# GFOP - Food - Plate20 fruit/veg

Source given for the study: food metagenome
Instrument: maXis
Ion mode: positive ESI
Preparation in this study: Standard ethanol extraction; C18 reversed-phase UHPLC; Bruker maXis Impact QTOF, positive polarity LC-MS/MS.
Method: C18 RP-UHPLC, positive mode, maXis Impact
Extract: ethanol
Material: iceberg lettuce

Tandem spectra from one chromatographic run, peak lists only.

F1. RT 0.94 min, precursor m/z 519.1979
strong, > 10 %	146.0591 188.0705 189.0734 205.0980
weak, ≤ 10 %	337.0913

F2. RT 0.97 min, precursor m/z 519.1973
strong, > 10 %	146.0583 188.0704 189.0737 205.0987 337.0958
weak, ≤ 10 %	147.0645 159.0918

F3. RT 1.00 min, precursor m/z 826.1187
strong, > 10 %	188.0702 203.0530 205.0980 622.0285 623.0320 644.0127

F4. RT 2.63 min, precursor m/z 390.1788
strong, > 10 %	105.0686 133.0648 161.0588 162.0650 193.0865
weak, ≤ 10 %	134.0734 194.0887 211.0983 237.0292

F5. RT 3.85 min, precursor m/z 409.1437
strong, > 10 %	306.1159 307.1186 409.1398
weak, ≤ 10 %	188.0549 212.0689 230.0845 255.0406 288.1031 308.1158 391.1279

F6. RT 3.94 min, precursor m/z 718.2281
strong, > 10 %	197.0965 198.1001 213.0896 223.0742 241.0870 242.0919 334.1072 402.1025 403.1055 420.1053 486.1595 487.1583 572.1522 589.1841 590.1929 643.1979 718.2310
weak, ≤ 10 %	145.0582 215.1052 245.0656 255.0868 259.0945 273.0563 299.0860 316.1037 390.1047 437.1425 644.2010

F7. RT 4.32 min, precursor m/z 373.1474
strong, > 10 %	329.1595 373.1472
weak, ≤ 10 %	287.1447 288.4852

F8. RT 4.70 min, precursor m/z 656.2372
strong, > 10 %	346.1825 408.1829 409.1865 656.2354
weak, ≤ 10 %	127.0385 146.0245 348.1635 362.1781 372.1625 390.1781 410.1804 450.1950

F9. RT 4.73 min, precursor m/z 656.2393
strong, > 10 %	146.0293 346.1869 372.1570 390.1728 408.1847 409.1874
weak, ≤ 10 %	127.0390 145.0469 214.0757 346.1347 373.1631 656.2314

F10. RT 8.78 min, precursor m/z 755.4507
strong, > 10 %	137.0592 148.9958 184.0741 231.1728 249.1836 277.1800 278.1821 335.2604 351.2177 611.4308 612.4340 613.4401
weak, ≤ 10 %	107.0872 111.0432 125.0586 203.1794 250.1876 261.2254 336.2617 573.4920 626.5142 629.4553 630.4458 752.5388

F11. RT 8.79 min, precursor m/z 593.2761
strong, > 10 %	533.2551 534.2654 593.2780
weak, ≤ 10 %	138.0527 460.2127 492.2495 552.5016 591.2593

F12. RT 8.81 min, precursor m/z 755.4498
strong, > 10 %	137.0595 148.9939 184.0734 249.1852 277.1781 278.1845 573.4905 611.4297 612.4335 752.5289
weak, ≤ 10 %	135.1178 179.1078 231.1727 250.1891 261.2192 335.2554 351.2159 574.4964 613.4339 626.5151 629.4455

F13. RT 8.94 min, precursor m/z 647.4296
strong, > 10 %	149.1318 521.4201 522.4232
weak, ≤ 10 %	83.0876 93.0714 109.1035 121.1023 155.0122 167.1384 183.0388 241.1828 245.2262 259.1921 263.2384 337.2770 523.4270 547.4701

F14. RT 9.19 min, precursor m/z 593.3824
strong, > 10 %	109.1024 155.1049 183.0408 313.2736 467.3731 468.3786
weak, ≤ 10 %	173.1201 229.1424 239.2357 469.3917 495.4001

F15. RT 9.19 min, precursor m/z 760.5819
strong, > 10 %	184.0733 277.1792 613.4468
weak, ≤ 10 %	137.0595 185.0765 249.1857 278.1854 577.5195 614.4491 638.6068 758.5650 760.5845

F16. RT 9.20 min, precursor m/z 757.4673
strong, > 10 %	184.0731 277.1797 613.4471 614.4494
weak, ≤ 10 %	137.0610 185.0776 231.1752 249.1860 278.1831 337.2723 351.2169

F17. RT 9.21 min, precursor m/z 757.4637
strong, > 10 %	137.0595 184.0736 277.1794 613.4461 614.4482
weak, ≤ 10 %	231.1737 249.1849 278.1830 337.2748

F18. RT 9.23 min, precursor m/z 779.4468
strong, > 10 %	184.0741 277.1783 605.5517 650.6160 653.4402 654.4427 779.4482
weak, ≤ 10 %	137.0596 146.9819 148.9943 317.1756 373.1979 467.2487 499.2073 577.5330 589.4512 599.4941 606.5477 651.4352 651.6112 655.4537 671.4442 723.4871 777.4416

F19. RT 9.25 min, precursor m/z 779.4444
strong, > 10 %	146.9795 184.0723 605.5493 650.6056 653.4377 654.4440 655.4440 779.4509
weak, ≤ 10 %	148.9999 207.9911 317.1736 335.1849 373.2023 499.2108 599.5050 606.5585 650.4440 651.6153 671.4504 672.4561 679.4557 680.4578 723.4924 777.4335

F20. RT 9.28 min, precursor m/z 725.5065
strong, > 10 %	148.9963 265.2527 339.2915 577.5224 597.4832 599.5043 600.5027 601.5205 602.5223 603.5329 604.5393 723.4925 725.5101
weak, ≤ 10 %	81.0716 149.1326 183.0407 184.0784 247.2432 263.2371 337.2686 443.2711 469.2651 575.5071 576.5108 578.5195 596.4719 598.4926 722.4779

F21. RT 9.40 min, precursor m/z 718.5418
strong, > 10 %	148.9981 538.4828 556.4976 557.4950 575.5037 576.5036 577.5188 578.5165 599.4999 621.4883
weak, ≤ 10 %	183.0372 263.2420 266.2560 304.2686 313.2741 520.4745 539.4812 573.4737 574.4937 593.4506 595.4714 597.4680 622.4926 715.4269 716.4379

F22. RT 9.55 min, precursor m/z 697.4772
strong, > 10 %	135.1174 261.2224 571.4732 572.4768 573.4847 575.5071 599.5065
weak, ≤ 10 %	95.0847 121.1028 149.1345 155.0073 183.0415 237.2194 263.2352 311.2584 317.2459 335.2590 574.4884 577.5184 600.5033

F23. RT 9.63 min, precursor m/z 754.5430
strong, > 10 %	184.0726 754.5438
weak, ≤ 10 %	148.9963 469.2664 571.4729 603.5357 604.5377 613.4469 625.5150 626.5150 751.5236 752.5278

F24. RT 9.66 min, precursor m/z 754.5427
strong, > 10 %	184.0734 754.5444
weak, ≤ 10 %	148.9973 571.4759 572.4728 603.5367 625.5103 626.5186 629.4449 630.4408 751.5255 752.5287

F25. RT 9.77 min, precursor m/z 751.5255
strong, > 10 %	148.9975 184.0735 469.2654 577.5196 603.5334 604.5408 623.4988 625.5163 626.5199 629.4398 749.5131 751.5248
weak, ≤ 10 %	265.2528 311.2592 470.2726 571.4713 578.5218 579.5255 605.5441 624.5096 627.5232 748.4951 748.5876

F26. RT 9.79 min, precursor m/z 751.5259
strong, > 10 %	148.9975 184.0735 311.2583 335.2592 469.2729 577.5153 603.5379 604.5361 625.5137 626.5195 749.5075 751.5262
weak, ≤ 10 %	81.0723 135.1143 247.2430 261.2196 265.2513 312.2623 336.2574 571.4733 572.4777 578.5204 601.5220 605.5452 623.5052 624.5021 629.4379 748.4963

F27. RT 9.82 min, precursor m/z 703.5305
strong, > 10 %	522.4913 523.4902 540.4999 575.5028 577.5197 578.5239
weak, ≤ 10 %	109.1012 123.1184 183.0410 239.2366 265.2503 282.2764 313.2762 339.2855 541.4974 576.5095 579.5160

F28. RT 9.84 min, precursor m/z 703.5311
strong, > 10 %	522.4873 523.4899 575.5044 577.5201 578.5250
weak, ≤ 10 %	95.0862 109.0988 121.0998 123.1182 149.1295 183.0415 239.2352 247.2423 265.2529 272.2615 282.2813 313.2753 339.2886 540.5027 574.4819 576.5079 579.5191

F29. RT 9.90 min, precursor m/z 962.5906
strong, > 10 %	962.5895
weak, ≤ 10 %	681.3462 682.3524 683.3618 684.3678 799.5231

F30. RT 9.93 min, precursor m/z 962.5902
strong, > 10 %	962.5898
weak, ≤ 10 %	335.2604 681.3436 682.3553 683.3616 684.3696 799.5245
